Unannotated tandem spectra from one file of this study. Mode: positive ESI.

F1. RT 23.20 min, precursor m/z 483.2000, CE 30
{{80.9478, 2}  {178.2273, 1}  {232.9284, 1}  {277.1046, 1}  {483.1996, 100}}

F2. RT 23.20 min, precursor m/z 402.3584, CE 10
{{283.2633, 2}  {402.3580, 100}}

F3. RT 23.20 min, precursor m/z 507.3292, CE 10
{{178.2296, 1}  {507.3291, 100}}

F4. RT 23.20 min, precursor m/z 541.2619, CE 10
{{540.2685, 1}  {541.2618, 100}}

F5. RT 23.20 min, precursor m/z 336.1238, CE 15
{{80.9479, 1}  {271.8693, 2}  {289.8787, 10}  {290.8780, 4}  {308.9009, 3}  {312.8945, 5}  {313.8939, 2}  {318.1130, 18}  {326.9117, 2}  {331.9164, 2}  {336.1236, 100}}

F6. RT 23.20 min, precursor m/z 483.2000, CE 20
{{80.9479, 1}  {483.1997, 100}}

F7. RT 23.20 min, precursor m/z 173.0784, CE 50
{{56.9642, 12}  {71.9288, 100}  {72.9367, 79}  {81.0443, 24}  {89.9395, 21}  {90.9028, 86}  {90.9473, 67}  {91.0538, 11}  {95.0600, 21}  {97.0073, 21}  {99.0029, 18}  {107.9501, 25}  {108.9135, 15}  {108.9580, 25}  {113.9634, 12}  {115.0540, 16}  {122.0190, 17}  {125.9608, 49}  {126.9241, 9}  {130.9663, 9}  {131.9741, 9}  {148.9769, 21}}

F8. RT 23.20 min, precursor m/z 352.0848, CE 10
{{216.9218, 1}  {272.1276, 7}  {273.1312, 1}  {305.0362, 1}  {328.0524, 1}  {335.2787, 1}  {352.0848, 100}}

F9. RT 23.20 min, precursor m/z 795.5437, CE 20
{{71.0813, 1}  {73.0241, 1}  {85.0970, 1}  {87.0398, 1}  {89.0555, 4}  {131.0663, 1}  {133.0819, 5}  {134.0853, 1}  {175.0927, 1}  {177.1084, 2}  {264.2654, 1}  {291.2288, 1}  {292.2321, 1}  {795.5432, 100}}

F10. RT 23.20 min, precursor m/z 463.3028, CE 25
{{463.2513, 2}  {463.3029, 100}  {463.7782, 1}}

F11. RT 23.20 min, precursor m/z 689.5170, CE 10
{{503.3042, 1}  {689.5169, 100}}

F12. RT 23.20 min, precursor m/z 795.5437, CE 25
{{71.0812, 1}  {73.0241, 1}  {85.0970, 1}  {87.0398, 2}  {89.0554, 5}  {131.0663, 1}  {133.0819, 4}  {177.1083, 1}  {247.2022, 1}  {264.2653, 1}  {291.2287, 1}  {292.2320, 1}  {795.5431, 100}}

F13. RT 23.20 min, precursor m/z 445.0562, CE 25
{{80.9457, 4}  {89.0576, 5}  {90.9746, 3}  {133.0840, 6}  {135.0422, 4}  {165.0893, 3}  {215.0667, 2}  {232.9269, 3}  {255.0614, 3}  {305.0774, 5}  {315.1792, 5}  {335.0882, 9}  {347.0882, 7}  {359.0275, 3}  {365.0988, 100}  {366.1023, 12}  {406.1257, 4}}

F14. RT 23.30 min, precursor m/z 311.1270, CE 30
{{71.0854, 2}  {80.9478, 5}  {82.9448, 3}  {84.9596, 2}  {90.9767, 3}  {142.9386, 100}  {159.9689, 2}  {160.9488, 4}  {162.9675, 2}  {183.9649, 3}  {184.8887, 5}  {223.1114, 3}  {237.9194, 2}  {265.1584, 8}  {265.9144, 3}  {283.1687, 3}  {311.1262, 21}}

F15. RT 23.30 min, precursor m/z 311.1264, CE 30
{{53.9187, 3}  {66.9622, 2}  {71.9055, 2}  {72.0443, 4}  {80.9478, 8}  {84.9597, 4}  {90.9765, 3}  {122.0578, 2}  {142.9387, 100}  {157.1637, 3}  {184.8890, 7}  {196.8926, 3}  {218.8313, 2}  {226.7817, 3}  {242.9246, 3}  {265.1583, 5}  {277.7232, 2}  {298.7697, 2}  {311.1265, 26}}

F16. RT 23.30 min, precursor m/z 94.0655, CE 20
{{62.0241, 6}  {71.0294, 100}  {78.0372, 6}  {80.0347, 25}  {82.0140, 4}  {91.0008, 2}  {94.0655, 85}}

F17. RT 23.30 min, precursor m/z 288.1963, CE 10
{{80.9481, 1}  {90.9770, 5}  {106.0866, 1}  {171.1384, 1}  {178.2255, 1}  {220.9349, 20}  {224.8968, 2}  {224.9706, 1}  {242.9070, 8}  {242.9816, 2}  {255.9201, 1}  {260.9174, 2}  {261.9616, 1}  {265.9036, 18}  {265.9231, 9}  {265.9974, 1}  {271.1693, 1}  {283.8451, 1}  {283.8861, 2}  {283.9145, 9}  {283.9341, 1}  {288.1962, 100}}

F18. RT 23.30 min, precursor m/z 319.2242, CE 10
{{114.0656, 1}  {236.8833, 2}  {254.8939, 4}  {255.8743, 2}  {278.0448, 9}  {278.8942, 1}  {296.0559, 3}  {301.2164, 2}  {319.2246, 100}}

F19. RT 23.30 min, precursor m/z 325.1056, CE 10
{{243.8843, 1}  {261.8944, 1}  {261.9090, 1}  {262.0020, 1}  {283.8561, 1}  {284.0010, 1}  {284.0575, 2}  {284.2948, 5}  {284.9107, 1}  {325.1055, 100}}

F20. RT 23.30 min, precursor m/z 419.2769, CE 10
{{57.0694, 1}  {71.0852, 3}  {85.1007, 2}  {127.1477, 1}  {149.0228, 2}  {337.0607, 1}  {355.0716, 5}  {373.0831, 1}  {378.0879, 19}  {378.1250, 2}  {379.0905, 3}  {379.1208, 15}  {396.0988, 2}  {396.1378, 1}  {397.1312, 4}  {419.2770, 100}}

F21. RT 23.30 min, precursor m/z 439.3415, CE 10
{{360.2169, 1}  {418.3220, 1}  {439.3417, 100}}

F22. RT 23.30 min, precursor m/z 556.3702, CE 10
{{69.0135, 5}  {87.0442, 16}  {101.9631, 3}  {185.1923, 3}  {203.1280, 9}  {249.0210, 5}  {254.2769, 5}  {374.1921, 4}  {403.2241, 3}  {457.4675, 5}  {478.3258, 5}  {556.3702, 100}}

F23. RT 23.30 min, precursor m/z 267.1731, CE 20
{{85.0649, 3}  {89.0598, 2}  {98.9845, 100}  {155.0470, 8}  {184.8854, 2}  {202.8958, 24}  {211.1108, 4}  {220.9064, 52}  {221.9067, 3}  {225.1278, 35}  {225.9117, 5}  {238.9170, 5}  {243.9224, 8}  {267.1747, 62}}

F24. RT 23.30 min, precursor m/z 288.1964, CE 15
{{80.9480, 1}  {90.9770, 2}  {220.9350, 5}  {237.9089, 1}  {240.9101, 1}  {241.9147, 1}  {242.9070, 3}  {255.9198, 1}  {260.9196, 1}  {264.9312, 1}  {265.9038, 3}  {265.9233, 2}  {283.9146, 2}  {288.1964, 100}}

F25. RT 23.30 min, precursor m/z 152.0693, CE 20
{{57.9351, 2}  {78.9989, 6}  {87.0039, 3}  {88.0041, 100}  {89.0018, 4}  {97.0092, 54}  {98.0069, 2}  {100.0135, 8}  {106.0143, 3}  {110.0595, 41}  {111.0196, 34}  {115.9634, 18}  {116.9712, 6}  {133.9736, 12}  {138.9790, 8}  {152.0694, 35}}

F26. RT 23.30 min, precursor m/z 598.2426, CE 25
{{199.0402, 3}  {283.0957, 15}  {284.0937, 100}  {301.1062, 3}  {302.1041, 29}}

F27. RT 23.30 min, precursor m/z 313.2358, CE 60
{{56.9648, 17}  {80.9478, 9}  {84.9598, 100}  {91.0541, 12}  {102.9704, 24}  {120.9807, 10}  {146.9054, 7}  {148.9434, 7}  {154.9326, 15}  {158.9277, 25}  {164.9156, 20}  {172.9430, 15}  {174.9001, 11}  {176.9380, 24}  {182.9266, 9}  {192.9106, 17}  {199.9542, 9}  {200.8940, 9}  {200.9380, 21}  {202.9542, 8}  {218.9047, 12}  {218.9486, 14}}

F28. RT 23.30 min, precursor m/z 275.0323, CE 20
{{90.9756, 2}  {99.9860, 3}  {117.9967, 3}  {121.0275, 1}  {125.9349, 7}  {126.9428, 4}  {167.0331, 2}  {189.0539, 3}  {195.0751, 31}  {196.0782, 1}  {196.1115, 6}  {209.9511, 2}  {210.9502, 16}  {211.9840, 3}  {226.8934, 2}  {228.9094, 1}  {228.9608, 9}  {229.9946, 3}  {233.9664, 3}  {252.8724, 4}  {252.9506, 2}  {275.0324, 100}}

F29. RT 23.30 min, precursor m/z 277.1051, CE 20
{{80.9480, 19}  {89.0596, 4}  {90.9765, 5}  {98.1333, 3}  {117.9331, 4}  {123.0801, 4}  {142.9037, 4}  {174.0436, 4}  {178.2258, 13}  {194.9673, 7}  {195.9342, 2}  {204.8960, 4}  {212.9775, 31}  {230.8816, 6}  {231.1379, 4}  {231.1742, 9}  {233.0693, 8}  {253.8626, 8}  {254.0002, 5}  {259.1322, 7}  {271.8746, 4}  {277.1046, 100}}

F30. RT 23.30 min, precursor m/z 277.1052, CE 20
{{80.9478, 14}  {82.0869, 2}  {86.9990, 4}  {88.0904, 5}  {97.0650, 3}  {156.8328, 4}  {173.0227, 2}  {194.0071, 5}  {194.9671, 5}  {196.0314, 5}  {212.9775, 22}  {231.1738, 8}  {233.0695, 6}  {248.9390, 6}  {253.8637, 6}  {253.8781, 3}  {254.0000, 7}  {259.1322, 5}  {277.1047, 100}}

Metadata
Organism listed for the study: Homo sapiens
Study: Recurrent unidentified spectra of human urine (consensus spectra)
